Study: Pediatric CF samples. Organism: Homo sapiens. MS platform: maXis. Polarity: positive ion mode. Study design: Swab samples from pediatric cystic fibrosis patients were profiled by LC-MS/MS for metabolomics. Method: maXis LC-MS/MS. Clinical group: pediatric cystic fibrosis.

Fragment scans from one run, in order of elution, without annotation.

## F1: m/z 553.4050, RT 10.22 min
139.108 37
149.131 42
199.130 31
224.064 30
228.195 51
233.167 30
251.121 31
275.151 41
298.349 30
299.161 57
299.352 33
300.160 32
309.278 29
311.201 29
327.301 36
334.298 29
349.270 102
410.303 28
550.627 329
551.442 99
551.630 300
553.405 999

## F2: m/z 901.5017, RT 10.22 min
109.098 55
293.205 56
323.254 117
331.192 65
337.103 96
365.141 66
389.145 56
409.076 57
429.377 70
531.350 61
555.409 56
565.191 63
620.242 68
635.327 64
897.603 116
898.437 77
898.664 77
899.485 56
899.601 58
899.671 86
899.757 57
901.498 999

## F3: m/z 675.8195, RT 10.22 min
133.082 86
145.063 45
147.043 44
163.075 137
177.106 51
207.102 106
251.122 64
263.192 44
283.260 185
333.197 57
337.102 631
365.133 999
366.131 65
381.229 44
673.465 111
673.527 91

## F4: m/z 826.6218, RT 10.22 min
117.086 169
133.082 176
145.081 119
171.134 153
175.130 159
199.164 213
227.198 999
228.200 158
246.234 88
283.246 89
309.280 120
325.266 214
327.196 99
365.128 119
499.365 138
515.372 190
823.482 610
823.552 278
823.631 137
824.481 823
824.560 243
826.617 174

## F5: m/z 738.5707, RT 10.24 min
199.166 61
227.198 999
228.201 155
255.229 116
260.234 66

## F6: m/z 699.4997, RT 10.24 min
133.083 37
147.046 33
199.149 35
205.114 20
227.194 28
228.184 22
262.253 27
267.218 18
309.284 27
361.240 21
411.365 25
431.207 18
478.341 19
629.415 20
633.359 23
695.549 23
696.453 18
696.519 25
696.555 28
697.464 29
697.556 100
699.496 999

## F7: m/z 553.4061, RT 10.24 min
122.101 40
141.088 39
149.089 62
152.074 49
157.096 52
205.079 49
230.158 53
253.225 40
256.254 42
267.995 38
275.161 45
298.342 55
299.158 306
300.164 81
349.268 60
477.241 47
539.408 42
550.546 49
550.621 627
551.434 40
551.627 554
553.406 999

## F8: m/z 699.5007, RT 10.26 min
99.086 14
105.101 14
153.085 16
161.127 20
167.101 23
175.149 16
193.116 24
209.156 16
227.123 29
309.273 20
403.250 19
419.239 21
441.317 14
477.352 15
478.328 17
518.497 15
533.419 18
561.301 18
614.865 15
696.545 55
697.546 74
699.500 999

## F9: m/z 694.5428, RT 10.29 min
121.097 106
139.075 45
161.128 45
163.068 80
199.164 64
227.200 999
228.201 145
233.116 55
255.059 47
255.228 101
283.258 43
311.292 49
320.145 42
325.268 55
346.267 49
365.130 49
373.189 44
449.317 45
691.449 54
691.512 46
692.493 81
694.536 124

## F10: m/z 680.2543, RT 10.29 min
283.261 65
337.102 447
338.103 58
365.133 999
366.137 186
677.519 42

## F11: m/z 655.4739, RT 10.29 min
105.068 49
209.153 49
233.112 51
252.258 61
264.268 135
282.276 203
300.291 98
307.266 60
315.151 57
337.100 294
338.105 232
339.107 94
365.139 52
399.210 55
401.182 47
407.372 58
411.382 51
419.351 47
517.387 92
638.627 52
653.524 112
655.472 999

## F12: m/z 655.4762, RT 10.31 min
119.052 27
183.179 35
228.200 38
233.073 55
233.118 27
264.270 95
265.255 45
282.277 81
300.282 28
337.101 188
338.105 254
339.117 65
340.110 33
373.200 33
399.210 30
401.241 29
519.397 55
639.609 44
652.474 38
652.516 63
653.517 117
655.476 999

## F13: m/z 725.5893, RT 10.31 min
117.086 116
157.121 96
175.125 84
199.168 110
283.259 307
284.264 155
351.220 65
387.242 65
389.246 95
438.288 67
447.284 178
448.292 62
467.307 69
496.326 63
505.331 176
621.422 150
679.461 178
722.461 73
722.521 67
723.473 70
723.535 97
725.588 999

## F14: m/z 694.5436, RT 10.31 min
95.070 54
126.028 72
135.114 91
162.133 53
195.016 54
198.108 53
199.165 62
203.183 72
226.953 53
227.199 999
228.201 53
255.228 167
262.252 222
279.227 84
283.257 119
321.249 74
325.272 156
367.215 70
399.301 69
635.365 58
691.511 148
692.479 90

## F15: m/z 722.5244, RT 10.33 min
117.086 194
157.117 183
175.129 396
177.110 176
206.140 145
233.174 450
273.179 150
283.260 999
284.262 249
307.254 130
351.226 142
407.306 173
409.268 131
409.765 184
447.291 270
467.305 138
521.399 132
526.347 135
563.365 153
719.496 300
720.539 481
720.633 953

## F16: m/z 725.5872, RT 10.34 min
117.085 89
283.259 91
284.269 55
285.263 53
365.137 59
389.250 53
411.361 65
427.312 58
447.293 95
448.302 56
496.325 80
496.824 68
505.330 138
554.391 58
564.354 68
621.418 123
679.458 85
680.454 63
722.536 60
723.480 56
723.619 92
725.586 999

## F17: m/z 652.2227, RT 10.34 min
227.197 184
337.102 999
338.107 245
649.498 68

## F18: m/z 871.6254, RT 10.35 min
115.072 230
117.087 792
157.119 618
175.128 999
186.120 459
215.140 424
233.171 753
244.163 336
273.183 552
291.215 506
302.207 357
407.301 327
447.294 362
505.330 250
563.376 322
621.420 350
679.460 330
868.642 289
869.140 253
869.645 225
869.687 224
871.622 956

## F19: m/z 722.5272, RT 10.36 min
89.055 72
117.088 125
175.132 228
199.164 68
215.166 71
233.174 199
244.163 148
273.189 102
283.261 999
284.262 128
291.215 68
389.248 79
442.333 72
505.326 85
554.873 74
563.381 96
584.400 85
621.414 121
679.456 100
719.505 107
720.528 184
720.635 429

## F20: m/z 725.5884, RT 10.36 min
175.128 115
233.171 85
283.259 121
291.214 87
305.874 63
313.200 93
337.101 111
389.248 109
409.758 91
438.278 85
447.289 88
447.317 87
467.308 99
505.330 170
546.367 63
554.376 68
563.370 119
621.416 76
679.464 86
722.513 91
723.549 97
725.588 999

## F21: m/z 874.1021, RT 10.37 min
117.086 280
157.117 185
175.129 184
186.120 313
206.135 174
215.142 416
233.171 239
235.156 173
244.162 302
273.185 371
291.217 185
302.205 200
331.221 185
389.249 221
447.292 260
505.332 196
621.420 158
679.455 231
871.124 421
871.626 728
872.129 277
874.104 999

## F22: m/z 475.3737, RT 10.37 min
105.068 59
116.043 115
121.099 69
133.097 60
137.098 81
139.109 101
145.091 71
171.135 183
191.102 999
205.118 57
209.025 59
213.186 85
218.156 65
232.021 53
305.316 79
317.170 70
317.252 76
337.100 165
365.128 58
427.260 79
459.278 59
473.351 221

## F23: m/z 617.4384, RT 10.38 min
111.111 80
135.122 76
149.126 70
185.154 68
195.100 70
239.138 72
241.171 68
252.200 75
283.263 76
311.279 68
331.150 76
333.168 286
333.211 105
334.173 103
335.179 148
531.395 68
589.734 86
615.426 196
615.456 237
615.503 113
615.585 73
617.438 999

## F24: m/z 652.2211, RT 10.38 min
337.102 999
338.105 239
339.112 42

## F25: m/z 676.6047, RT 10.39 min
283.259 508
284.265 87
337.103 489
338.103 63
365.134 999
366.136 144
673.464 56

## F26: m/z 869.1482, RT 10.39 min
117.087 694
157.119 576
175.130 999
186.121 665
204.151 202
215.143 452
233.171 698
244.163 409
262.192 185
273.184 382
291.215 502
302.204 282
331.224 264
349.255 214
389.254 235
447.295 318
505.337 290
563.374 244
621.416 371
679.460 255
737.502 308
869.142 346

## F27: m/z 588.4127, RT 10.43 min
117.089 379
157.116 495
175.125 557
197.106 307
261.146 305
283.261 368
305.163 354
307.193 633
307.259 351
317.172 349
389.247 999
390.244 497
409.278 349
429.281 309
447.295 868
503.306 288
505.333 631
506.335 351
563.378 500
564.376 563
585.434 286
586.462 421

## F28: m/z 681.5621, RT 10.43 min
145.092 41
199.164 53
284.258 55
285.268 64
337.103 403
338.103 102
365.135 999
366.139 150
403.240 50
678.594 61
679.526 44
681.565 672

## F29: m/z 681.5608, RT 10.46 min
151.109 53
199.165 187
207.130 42
283.261 50
284.262 144
337.103 480
338.105 200
365.134 999
365.200 62
366.138 318
679.506 88
681.567 887

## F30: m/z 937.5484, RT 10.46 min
283.179 15
307.246 14
395.016 20
413.032 20
933.650 24
934.702 15
934.743 19
935.535 343
935.680 19
937.549 999

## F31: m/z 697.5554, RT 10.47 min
121.095 53
151.075 55
181.122 60
193.120 41
205.130 53
215.134 49
250.105 44
262.251 95
279.220 45
293.132 45
377.188 45
387.251 42
395.760 47
416.313 44
564.421 43
629.452 54
667.776 43
694.533 69
694.598 41
695.424 45
695.530 172
697.554 999

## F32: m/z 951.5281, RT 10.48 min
99.077 72
109.094 83
127.094 79
133.082 105
175.127 90
243.164 79
255.170 84
283.176 94
291.224 82
295.216 83
305.179 99
365.246 105
567.439 82
569.517 91
605.420 76
841.264 102
873.620 118
874.126 89
948.693 91
949.548 314
949.684 124
951.527 999

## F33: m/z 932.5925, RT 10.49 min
393.007 219
395.023 598
396.028 197
411.018 232
413.033 999
414.034 165
451.082 136
467.086 219
468.101 100
469.097 720
470.103 182
523.142 172
525.159 701
526.157 284
579.215 117
581.219 197
655.299 204
656.305 163
709.340 135
711.357 274
841.494 177
929.681 90

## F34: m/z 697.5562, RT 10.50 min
133.083 77
171.136 63
173.115 104
183.079 64
197.119 68
217.119 78
226.960 58
233.185 63
243.185 62
288.162 56
293.207 59
305.210 64
317.200 64
397.359 60
398.208 64
415.197 70
443.271 60
665.491 77
694.641 76
695.549 340
695.651 77
697.560 999

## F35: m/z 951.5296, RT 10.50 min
143.104 53
175.133 52
244.176 45
265.165 52
283.175 45
309.278 84
323.259 78
383.189 52
407.240 47
563.372 48
621.359 53
781.394 52
871.135 79
874.085 47
896.631 48
934.601 64
947.671 67
948.167 46
948.648 48
949.559 345
949.670 65
951.523 999

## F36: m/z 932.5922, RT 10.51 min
367.029 94
393.005 115
395.022 812
396.026 194
397.027 77
411.017 217
413.033 999
414.037 148
451.085 144
467.081 162
469.095 923
470.101 159
523.139 103
525.158 966
526.163 177
579.204 78
581.218 257
655.292 274
656.295 91
711.353 148
712.362 104
841.493 253

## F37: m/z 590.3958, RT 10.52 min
117.085 164
175.130 306
197.112 130
273.181 129
307.190 456
317.168 234
331.214 206
351.228 136
367.335 128
380.237 132
381.332 121
389.241 424
439.295 117
447.289 540
488.334 172
505.325 174
563.374 252
587.421 285
587.539 401
588.391 238
588.540 238
590.394 999

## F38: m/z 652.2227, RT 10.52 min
337.101 999
338.105 240
339.105 41

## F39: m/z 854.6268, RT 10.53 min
115.070 84
117.087 200
157.116 106
158.959 83
175.129 130
192.162 95
195.119 83
203.123 106
233.171 211
292.733 86
295.223 73
311.209 75
349.255 116
377.245 96
398.774 82
485.337 106
531.914 74
850.700 79
851.581 101
852.605 130
852.709 129
854.623 999

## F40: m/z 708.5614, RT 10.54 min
227.197 999
228.201 186
365.134 390
366.135 93
706.509 42

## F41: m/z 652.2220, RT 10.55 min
135.112 40
337.102 999
338.106 204

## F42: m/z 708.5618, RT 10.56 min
227.197 999
228.200 108
255.230 62
365.135 417
366.138 79
708.560 89

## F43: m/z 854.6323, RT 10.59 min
133.081 249
193.116 181
195.118 209
203.119 187
215.145 173
229.139 191
231.137 171
233.173 238
267.159 169
283.266 182
307.262 261
563.368 204
592.393 191
621.407 221
738.506 210
789.560 170
851.638 261
851.710 194
852.569 157
852.611 256
852.697 194
854.635 999

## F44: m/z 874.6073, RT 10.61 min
117.085 378
125.095 364
175.134 276
233.173 495
244.161 407
389.256 260
447.285 254
505.332 413
531.405 231
533.426 235
561.354 250
563.378 336
564.369 279
781.470 319
795.547 268
853.575 308
871.124 599
871.625 730
871.701 321
872.132 278
872.625 831
874.612 999

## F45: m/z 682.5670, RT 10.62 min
183.094 46
199.163 112
337.103 518
338.105 214
353.245 71
359.031 46
365.133 999
366.137 689
367.136 76
401.227 88
679.550 111
680.494 42
682.562 526

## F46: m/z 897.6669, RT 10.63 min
117.089 357
157.117 372
175.131 999
186.121 382
192.156 293
204.150 217
215.141 371
233.173 544
234.177 306
255.232 262
273.186 280
291.215 447
307.260 411
447.292 319
505.335 385
737.503 340
795.545 215
848.636 223
894.669 234
894.721 335
895.663 216
897.666 570

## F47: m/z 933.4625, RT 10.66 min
89.052 198
133.081 999
163.075 422
177.109 690
189.090 181
207.100 487
221.143 240
233.116 175
251.127 635
252.129 182
295.159 174
469.278 233
557.327 278
601.354 236
902.632 215
929.685 249
930.484 315
930.718 170
930.990 452
931.482 583
931.695 179
933.463 638

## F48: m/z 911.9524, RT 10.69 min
89.055 132
119.048 329
133.081 999
159.099 256
163.076 556
177.111 331
207.102 630
208.106 171
221.135 237
222.136 118
233.120 137
251.128 337
295.154 137
321.167 117
471.268 124
513.318 155
908.469 164
908.976 304
909.473 279
909.661 199
909.974 307
911.957 493

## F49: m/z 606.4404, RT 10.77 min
99.077 190
115.070 172
117.086 453
157.119 297
175.128 362
197.110 180
233.171 473
273.181 217
291.215 321
313.192 162
331.208 171
389.254 999
390.243 182
439.290 159
445.282 197
447.294 887
448.297 164
467.299 176
503.313 165
505.330 388
563.372 494
603.450 226

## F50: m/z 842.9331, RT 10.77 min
133.082 999
147.045 382
159.099 151
163.075 604
177.108 688
189.093 202
207.103 863
249.153 173
251.128 693
252.127 175
295.161 186
339.175 166
365.135 682
425.255 225
471.267 240
499.381 398
500.377 229
839.599 168
839.646 171
840.595 157
840.657 311
842.935 247

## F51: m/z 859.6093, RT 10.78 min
95.080 32
133.081 32
167.140 32
177.111 58
227.195 47
252.976 41
255.229 53
284.257 35
309.275 58
337.099 39
423.360 58
562.845 37
566.390 37
826.882 34
848.063 42
855.569 38
855.653 111
856.643 126
857.644 80
857.712 33
857.868 33
859.608 999

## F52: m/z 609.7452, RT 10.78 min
117.086 240
175.126 210
186.118 428
233.173 193
313.201 239
351.223 210
389.248 397
390.250 214
409.260 206
438.287 213
438.788 272
445.273 171
447.291 669
448.296 166
496.323 150
503.316 188
505.337 431
506.334 170
563.374 281
607.459 166
607.519 181
609.741 999

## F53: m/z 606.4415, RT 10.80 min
99.075 279
117.087 751
157.115 364
175.129 527
197.110 244
233.172 834
331.208 271
371.233 304
380.257 253
389.250 903
409.260 246
438.289 438
447.289 932
467.314 252
496.331 235
505.336 999
506.342 267
554.370 291
563.375 909
564.385 312
603.455 535
604.464 319

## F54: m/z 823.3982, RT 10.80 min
119.048 539
133.080 999
147.043 652
163.074 832
165.054 290
177.108 577
189.092 261
207.102 882
221.137 315
233.114 202
251.130 934
252.131 203
265.164 206
295.154 446
381.232 214
425.257 321
469.285 327
513.316 238
601.363 190
820.927 295
821.566 257
823.400 388

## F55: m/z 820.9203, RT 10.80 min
89.054 345
115.071 212
119.049 210
133.082 999
147.044 839
163.075 505
177.109 607
189.091 201
207.102 751
221.135 358
233.117 270
251.128 696
339.186 206
381.226 184
383.214 187
425.254 183
469.287 187
785.599 212
816.602 185
817.588 483
818.588 297
820.917 293

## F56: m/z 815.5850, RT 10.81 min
207.099 25
226.950 27
227.198 61
228.199 33
337.106 131
338.101 34
365.133 25
499.353 41
499.386 66
501.383 81
505.387 24
634.583 91
635.577 38
645.445 26
652.585 84
653.583 25
737.534 30
811.627 94
812.567 30
812.629 77
813.622 95
815.583 999

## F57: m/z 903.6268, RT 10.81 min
117.087 130
157.120 169
175.129 211
186.121 337
215.142 295
233.173 174
244.164 367
273.184 299
302.205 182
389.250 149
447.292 176
505.339 175
563.379 153
621.419 196
679.464 199
737.506 149
795.540 142
900.144 455
900.647 741
901.150 580
901.642 165
903.626 999

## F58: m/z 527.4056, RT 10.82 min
81.066 55
96.050 85
113.126 57
123.100 49
137.133 69
161.098 65
213.069 51
215.105 49
217.114 62
233.029 50
241.118 156
243.097 70
243.132 999
244.135 103
245.109 62
245.147 97
251.205 50
271.170 88
273.144 98
525.358 93
525.436 54
527.408 564

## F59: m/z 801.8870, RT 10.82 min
115.073 199
117.087 494
133.083 999
147.043 516
163.076 258
175.130 392
177.109 334
189.090 179
207.103 813
233.174 280
251.130 699
383.204 188
425.254 181
427.231 196
469.288 232
505.335 239
557.339 215
601.361 220
738.506 188
799.414 195
799.580 313
801.883 424

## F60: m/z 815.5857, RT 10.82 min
161.095 24
187.146 23
227.198 77
228.202 55
255.231 56
256.225 25
278.243 26
309.293 24
337.097 35
338.123 34
347.283 24
351.212 31
365.137 35
499.371 66
501.385 92
634.577 99
652.584 93
811.631 127
812.636 93
813.572 94
813.622 115
815.586 999
